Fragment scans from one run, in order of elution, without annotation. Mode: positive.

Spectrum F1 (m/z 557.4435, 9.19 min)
91.056:6
107.965:6
149.055:6
179.070:7
226.956:6
240.923:7
271.275:7
278.175:6
284.269:6
284.299:8
288.926:7
300.318:9
312.288:6
353.156:6
415.367:10
446.312:7
555.838:6
557.437:100

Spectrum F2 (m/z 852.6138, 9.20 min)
184.073:100
335.221:20
389.271:20
466.877:20
560.071:27
567.461:22
669.535:31
686.245:22
782.502:27
784.521:20
786.595:20
788.552:21
793.530:37
798.586:26
830.736:19
849.600:20
850.630:29
852.615:45

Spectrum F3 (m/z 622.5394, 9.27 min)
109.106:20
115.086:23
140.074:29
158.964:34
187.146:20
311.290:26
312.252:100
339.272:20
340.283:31
340.356:20
379.336:25
394.848:24
426.315:39
453.302:22
454.344:47
456.267:20
509.858:26
620.453:21

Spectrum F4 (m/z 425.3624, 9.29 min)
92.063:46
124.997:35
148.138:53
178.097:41
190.006:57
239.152:51
242.922:29
298.348:74
298.707:11
299.350:42
320.143:38
331.274:48
337.187:42
341.176:47
398.353:33
400.225:54
408.449:57
425.359:100

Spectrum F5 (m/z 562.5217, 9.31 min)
142.941:7
158.963:12
197.128:7
205.045:9
226.950:18
228.228:14
256.262:85
257.266:18
284.296:26
284.339:9
286.305:10
338.338:8
347.190:8
381.233:7
503.293:7
518.318:8
518.821:7
562.517:100

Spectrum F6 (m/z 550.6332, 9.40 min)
135.077:6
139.108:6
140.955:13
179.144:7
194.032:7
227.090:6
275.158:6
311.301:6
312.287:6
334.285:5
372.341:6
378.186:5
391.192:5
442.383:7
445.459:6
483.398:5
487.372:5
550.627:100

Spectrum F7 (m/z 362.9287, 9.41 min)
88.928:16
90.976:24
158.963:100
173.133:18
184.080:24
193.077:14
226.948:40
227.957:29
239.176:22
252.181:22
252.873:21
275.200:23
303.160:20
309.916:18
321.236:15
352.756:19
361.234:22
361.264:18

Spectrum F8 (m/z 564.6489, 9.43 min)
114.134:12
158.963:26
183.208:13
185.127:17
193.116:13
220.083:14
226.953:56
228.227:12
255.232:15
256.261:38
257.263:21
283.290:14
284.289:20
285.308:23
299.273:12
561.393:12
562.514:13
564.644:100

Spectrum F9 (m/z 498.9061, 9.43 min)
125.024:24
140.955:27
158.962:100
223.094:20
226.950:81
228.227:24
229.226:21
251.127:19
257.266:16
259.286:20
265.077:20
289.104:19
303.174:22
365.123:23
367.898:22
390.283:18
441.294:19
497.342:26

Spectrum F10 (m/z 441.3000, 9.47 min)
121.101:61
140.165:84
145.137:62
171.005:55
187.026:61
207.026:71
207.243:66
223.088:77
223.136:52
256.278:100
298.211:52
313.149:57
316.159:70
371.170:68
380.208:73
382.359:61
439.222:75
439.347:70

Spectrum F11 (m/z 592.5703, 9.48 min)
109.100:11
116.868:9
165.177:10
213.901:10
230.121:12
249.142:13
283.261:60
283.296:10
284.270:23
285.269:9
336.237:13
336.324:48
337.325:13
473.176:9
525.027:12
557.789:13
589.897:18
592.562:100

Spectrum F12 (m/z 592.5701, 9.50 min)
135.170:10
146.976:9
177.055:9
280.255:9
283.262:57
284.262:22
285.269:14
336.326:47
337.328:24
338.331:8
368.456:8
457.384:12
504.809:9
558.866:10
575.243:9
589.474:9
589.892:9
592.567:100

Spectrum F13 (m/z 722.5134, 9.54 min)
152.020:17
164.006:52
169.000:15
184.073:91
185.077:20
279.264:19
361.272:38
362.278:17
386.236:29
559.500:18
583.497:19
585.520:100
665.420:18
679.465:45
680.471:15
683.214:19
720.474:19
722.506:34

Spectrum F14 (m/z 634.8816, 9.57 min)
109.103:31
131.085:21
142.094:25
158.966:59
167.976:24
226.950:100
263.142:21
277.105:22
283.261:22
288.186:26
311.296:29
323.137:22
362.988:34
376.893:24
403.331:23
423.490:25
495.465:23
565.389:22

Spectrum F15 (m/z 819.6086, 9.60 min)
146.980:22
184.074:100
185.076:12
633.519:11
756.504:11
757.525:14
758.526:11
759.522:17
760.485:12
760.536:9
761.484:11
763.555:12
767.640:10
815.589:18
816.572:16
816.635:16
817.568:13
817.631:13

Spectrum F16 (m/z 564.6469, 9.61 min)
107.990:8
125.135:6
146.873:6
158.108:6
158.963:20
207.989:8
216.148:6
226.249:7
226.950:32
227.952:7
256.260:6
283.264:7
290.165:6
473.420:7
532.360:9
535.839:7
545.436:7
564.644:100

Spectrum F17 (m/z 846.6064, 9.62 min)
76.002:20
158.963:27
184.073:100
329.261:20
365.223:23
423.031:23
586.491:30
645.585:22
646.475:20
663.578:30
676.749:22
782.509:91
783.510:53
787.543:41
803.624:20
830.887:31
843.671:37
846.605:53

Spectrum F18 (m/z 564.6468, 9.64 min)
111.116:8
147.078:7
153.062:10
158.965:27
170.124:9
203.144:7
225.161:7
226.950:56
237.105:12
257.190:7
284.284:7
399.963:9
413.278:8
553.272:7
561.379:7
561.861:9
562.516:9
564.642:100

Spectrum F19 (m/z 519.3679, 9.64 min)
107.963:15
124.039:21
191.112:21
295.112:16
347.168:14
358.172:14
380.872:12
398.322:14
407.242:17
408.243:18
455.049:18
457.381:12
458.403:14
459.425:14
517.339:14
517.388:21
517.418:22
519.363:100

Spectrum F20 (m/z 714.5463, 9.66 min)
98.129:13
122.108:14
169.083:11
184.074:100
195.001:12
311.291:12
360.211:11
429.185:13
532.379:13
533.503:11
626.175:11
647.560:17
648.576:13
653.436:13
654.494:16
655.469:28
655.533:12
711.549:15

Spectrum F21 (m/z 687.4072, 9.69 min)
120.972:37
144.068:31
153.052:31
171.114:29
184.072:74
207.215:33
225.164:30
286.140:31
309.154:31
376.254:45
535.319:34
547.510:29
627.375:44
627.382:41
643.297:33
685.391:33
685.504:34
687.403:100

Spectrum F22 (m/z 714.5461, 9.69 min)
125.893:11
135.978:11
146.984:11
184.071:100
226.952:15
239.266:10
274.120:11
294.941:12
306.948:10
507.477:11
509.484:14
510.491:10
531.502:10
647.560:11
648.552:15
649.563:15
655.472:22
714.541:20

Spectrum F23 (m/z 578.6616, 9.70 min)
115.845:6
165.101:6
174.939:7
210.143:6
212.786:5
220.208:7
226.951:7
242.213:7
268.226:17
269.243:9
298.273:6
308.902:6
329.767:6
338.335:6
510.294:6
534.468:9
558.472:6
578.661:100

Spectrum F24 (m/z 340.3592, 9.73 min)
100.075:7
102.089:14
103.096:8
116.105:13
135.121:8
149.130:12
156.138:9
159.157:8
166.014:12
257.069:7
273.097:8
298.308:9
323.354:8
324.138:10
340.356:100

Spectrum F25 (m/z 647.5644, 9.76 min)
127.112:35
158.973:40
184.081:58
193.125:37
268.231:41
316.252:37
332.898:38
336.219:36
346.194:34
459.464:41
489.259:46
644.525:40
645.408:39
645.473:36
645.503:92
645.576:42
645.959:44
647.560:100

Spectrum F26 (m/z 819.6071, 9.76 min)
184.071:100
209.000:9
293.205:12
362.929:10
431.252:10
459.383:11
463.561:12
524.309:10
549.227:11
554.386:13
715.531:10
727.423:10
757.556:16
759.513:13
761.517:10
786.546:17
816.571:17
819.612:20

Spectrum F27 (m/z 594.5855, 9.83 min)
158.964:10
216.915:9
261.859:10
283.261:59
284.265:14
286.302:11
311.295:10
312.320:15
336.327:15
337.320:11
338.341:38
339.347:16
365.335:10
591.548:18
592.430:13
592.561:28
592.677:25
594.578:100

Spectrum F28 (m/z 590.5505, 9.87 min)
253.878:10
281.200:10
283.261:49
284.296:82
285.296:16
312.326:18
313.325:17
320.657:10
336.343:9
338.339:52
356.358:10
361.122:10
525.413:9
529.359:11
587.441:9
587.507:15
588.515:15
590.547:100

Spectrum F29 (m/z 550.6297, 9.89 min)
123.044:11
152.067:6
186.136:9
188.013:6
203.176:9
236.022:7
252.157:8
284.283:7
294.320:7
297.269:7
312.321:8
370.959:8
375.354:8
493.193:6
499.356:7
548.418:7
548.553:7
550.630:100

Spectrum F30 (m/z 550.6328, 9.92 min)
107.091:10
185.130:10
187.144:9
190.168:12
193.192:9
212.039:10
251.125:9
277.036:9
283.266:9
297.269:9
298.928:10
338.109:9
349.199:9
359.288:10
405.268:10
485.348:9
518.343:11
550.631:100

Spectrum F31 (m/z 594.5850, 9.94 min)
222.992:2
256.265:6
283.263:33
284.266:10
285.301:3
312.303:2
312.331:5
336.323:4
338.341:35
339.342:12
339.388:2
340.345:4
356.351:4
525.344:3
591.550:6
591.585:4
592.666:4
594.581:100

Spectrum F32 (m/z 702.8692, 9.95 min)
195.057:29
226.953:79
261.229:27
294.935:35
323.252:25
323.874:24
324.263:36
337.271:53
338.276:36
339.296:67
340.297:35
362.924:70
363.939:25
392.304:32
430.911:100
559.513:43
564.530:24
700.635:32

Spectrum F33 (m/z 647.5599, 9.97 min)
121.101:17
136.031:18
226.947:15
289.244:17
305.243:14
340.365:17
405.099:17
407.219:16
449.226:15
509.491:15
530.755:15
552.449:15
626.569:20
644.514:15
644.767:17
645.454:16
645.503:15
647.554:100

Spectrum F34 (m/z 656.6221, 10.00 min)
119.085:14
225.075:18
226.947:15
271.233:16
298.906:17
302.307:20
382.197:15
401.926:17
450.297:19
487.405:18
546.462:22
560.448:16
571.487:15
594.577:25
599.928:22
620.935:20
653.485:23
656.618:100

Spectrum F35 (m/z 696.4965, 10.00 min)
85.932:37
117.092:52
120.963:34
145.992:39
164.009:34
184.074:61
185.076:72
217.096:36
226.950:100
269.186:37
337.271:49
362.930:36
378.272:36
463.232:44
639.469:40
653.443:59
694.601:50
696.486:42

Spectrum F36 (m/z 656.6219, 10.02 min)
177.050:20
193.047:14
193.078:25
226.953:29
233.225:14
243.940:14
283.271:21
284.289:29
303.286:16
356.344:26
485.404:16
540.929:17
545.412:14
590.544:15
591.551:16
594.571:14
654.357:16
656.617:100

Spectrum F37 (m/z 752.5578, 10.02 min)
55.045:29
95.083:26
122.055:26
146.981:24
158.964:28
168.081:25
184.072:100
184.114:27
185.078:24
201.170:25
203.099:26
208.001:29
226.949:39
359.270:28
387.292:46
407.283:25
430.926:24
447.208:25

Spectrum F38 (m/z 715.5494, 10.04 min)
184.072:62
285.243:18
300.208:20
341.221:17
530.501:26
645.521:17
647.558:100
648.562:42
649.577:30
655.459:23
656.470:20
658.492:18
712.540:25
712.664:18
713.555:33
713.622:21
713.675:19
715.546:31

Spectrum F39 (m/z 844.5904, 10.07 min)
146.979:33
147.012:64
158.961:34
184.072:100
226.953:63
231.104:33
235.162:38
259.205:35
423.982:38
430.911:38
498.906:40
568.891:33
661.497:37
782.503:48
785.547:37
786.547:40
841.636:42
842.602:60

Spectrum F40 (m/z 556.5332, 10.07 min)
121.060:20
216.921:23
227.955:20
283.265:26
284.907:20
298.921:23
308.914:23
311.138:21
311.294:48
312.293:33
314.178:19
324.283:24
461.262:21
520.801:19
553.845:23
554.371:55
554.538:25
556.527:100

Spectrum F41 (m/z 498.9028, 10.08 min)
121.097:13
144.093:15
155.175:19
158.963:92
198.222:15
207.104:14
217.114:15
226.764:12
226.950:100
230.922:14
233.076:13
283.261:16
289.133:12
387.128:13
431.100:16
496.311:15
497.300:17
497.335:16

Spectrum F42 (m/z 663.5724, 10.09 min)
123.117:9
128.123:9
149.096:9
193.100:8
209.075:9
226.947:16
247.200:8
267.210:9
285.260:11
299.258:9
301.253:9
313.281:10
336.932:8
375.215:8
379.915:8
597.455:8
660.547:8
663.569:100

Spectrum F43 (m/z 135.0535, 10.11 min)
105.052:26
106.047:30
106.068:39
120.080:100
121.088:51
121.162:8
122.093:26

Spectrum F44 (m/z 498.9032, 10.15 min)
90.973:11
91.981:13
123.101:16
137.131:13
158.965:73
160.968:11
201.131:11
226.949:100
228.955:13
237.114:14
299.757:10
363.189:11
366.920:10
409.253:16
473.355:11
496.324:14
497.224:12
497.393:9

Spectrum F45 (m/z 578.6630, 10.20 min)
202.082:7
218.920:7
233.161:7
259.168:8
273.172:8
298.339:9
308.905:8
369.327:8
371.172:8
405.214:7
441.134:7
504.036:7
510.411:7
537.225:9
540.397:8
568.376:8
575.441:7
578.659:100

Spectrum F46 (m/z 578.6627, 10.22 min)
165.085:6
195.123:5
242.922:6
249.108:7
250.117:6
260.207:6
308.916:7
319.169:6
323.258:6
339.330:6
352.361:7
398.885:7
480.827:6
491.431:5
493.368:7
535.252:11
576.643:6
578.658:100

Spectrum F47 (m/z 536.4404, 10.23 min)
76.035:52
129.070:42
171.116:45
184.122:41
201.195:42
203.175:48
213.173:40
221.130:79
251.143:45
256.258:100
256.276:39
267.206:44
268.232:43
283.261:68
324.271:44
351.298:39
445.376:50
506.514:49

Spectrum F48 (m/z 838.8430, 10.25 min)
139.014:15
184.072:50
226.836:17
226.952:19
294.934:26
312.299:17
362.929:54
364.922:23
394.390:15
429.808:16
430.913:100
431.913:18
498.907:29
566.885:24
703.454:17
710.518:16
735.503:15
770.588:17

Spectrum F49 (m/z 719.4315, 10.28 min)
164.007:19
175.954:13
184.074:67
185.079:15
186.079:13
207.141:12
226.946:33
287.275:13
328.933:12
339.892:14
362.921:15
497.275:37
498.280:17
499.382:13
502.877:12
648.565:28
717.415:16
719.433:100

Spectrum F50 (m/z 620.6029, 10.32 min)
135.114:27
161.133:24
171.120:27
183.109:23
209.138:28
226.953:29
311.292:57
312.317:26
336.326:96
340.355:39
367.095:24
367.889:30
391.295:27
426.298:24
531.264:23
617.557:26
618.628:26
620.595:100

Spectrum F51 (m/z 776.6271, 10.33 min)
86.115:8
146.979:8
159.931:9
164.011:8
184.072:100
185.075:8
196.074:8
222.131:8
226.948:11
362.922:11
363.272:8
385.273:9
393.328:8
596.561:11
614.573:17
688.551:8
732.492:8
774.538:8

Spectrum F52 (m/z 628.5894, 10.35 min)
158.961:26
207.101:24
222.956:23
226.949:60
283.260:54
284.265:50
311.293:100
313.292:40
341.359:47
342.331:30
404.195:24
461.346:24
466.771:28
519.919:24
522.376:23
625.633:76
626.498:33
628.587:51

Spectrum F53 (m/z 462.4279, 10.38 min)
207.130:34
228.270:43
235.122:35
239.128:39
257.165:41
261.142:31
294.116:36
329.240:26
331.261:32
333.160:28
389.253:34
402.226:38
420.279:26
428.391:30
443.298:39
459.345:48
459.418:26
462.424:100

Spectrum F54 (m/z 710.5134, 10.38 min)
97.072:36
146.984:43
164.005:65
179.177:42
193.078:39
226.948:38
280.117:37
312.163:39
438.183:37
447.895:39
511.091:36
550.889:50
570.485:36
642.477:36
655.483:52
667.469:54
668.466:100
708.940:44

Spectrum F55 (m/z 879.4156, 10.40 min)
145.102:27
192.998:28
226.950:53
362.927:78
372.177:25
412.304:25
498.928:28
566.890:27
575.531:25
706.489:25
709.521:25
745.500:28
814.619:28
876.651:80
876.706:30
877.656:76
877.716:33
879.409:100

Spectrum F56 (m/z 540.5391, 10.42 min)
119.141:28
123.042:26
139.031:22
172.112:29
226.951:28
256.260:66
257.271:31
268.961:29
283.261:37
284.301:28
285.296:26
311.296:44
312.200:24
312.295:34
319.208:24
456.318:28
519.383:25
540.535:100

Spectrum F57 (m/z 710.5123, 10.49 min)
94.082:31
158.964:48
164.012:94
179.123:29
181.156:37
218.914:30
226.949:55
256.228:33
283.258:32
363.287:35
371.167:32
386.065:38
667.246:30
667.456:48
668.478:100
668.553:34
707.465:31
710.508:50

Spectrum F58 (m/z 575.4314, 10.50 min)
195.112:7
226.950:14
251.238:7
334.235:9
351.189:7
377.317:8
463.306:24
487.449:8
541.721:8
541.841:9
547.430:8
569.406:10
570.038:7
572.505:10
573.383:8
573.435:9
573.513:11
575.427:100

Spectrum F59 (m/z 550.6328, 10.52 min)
161.138:15
179.110:15
183.117:16
187.073:14
238.153:13
242.208:17
270.241:23
284.300:13
287.316:13
402.221:13
443.247:13
466.036:13
488.415:16
547.853:14
548.388:15
548.463:21
548.513:16
550.626:100

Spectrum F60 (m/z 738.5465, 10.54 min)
121.100:25
157.104:12
162.018:13
184.071:55
185.080:14
198.976:12
226.954:20
269.223:15
311.934:12
361.272:100
378.273:24
430.916:16
441.256:12
597.537:15
598.541:12
599.533:29
666.327:12
736.513:17

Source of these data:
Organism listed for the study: Bryozoan and Tunicates
MS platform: maXis
Study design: Extracts of bryozoan and tunicate invertebrates from a reef were profiled by UPLC-MS/MS for molecular networking.
Preparation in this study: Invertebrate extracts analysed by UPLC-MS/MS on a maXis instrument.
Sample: method: UPLC-MS/MS, maXis; material: invertebrate extract (bryozoan or tunicate)
Dataset: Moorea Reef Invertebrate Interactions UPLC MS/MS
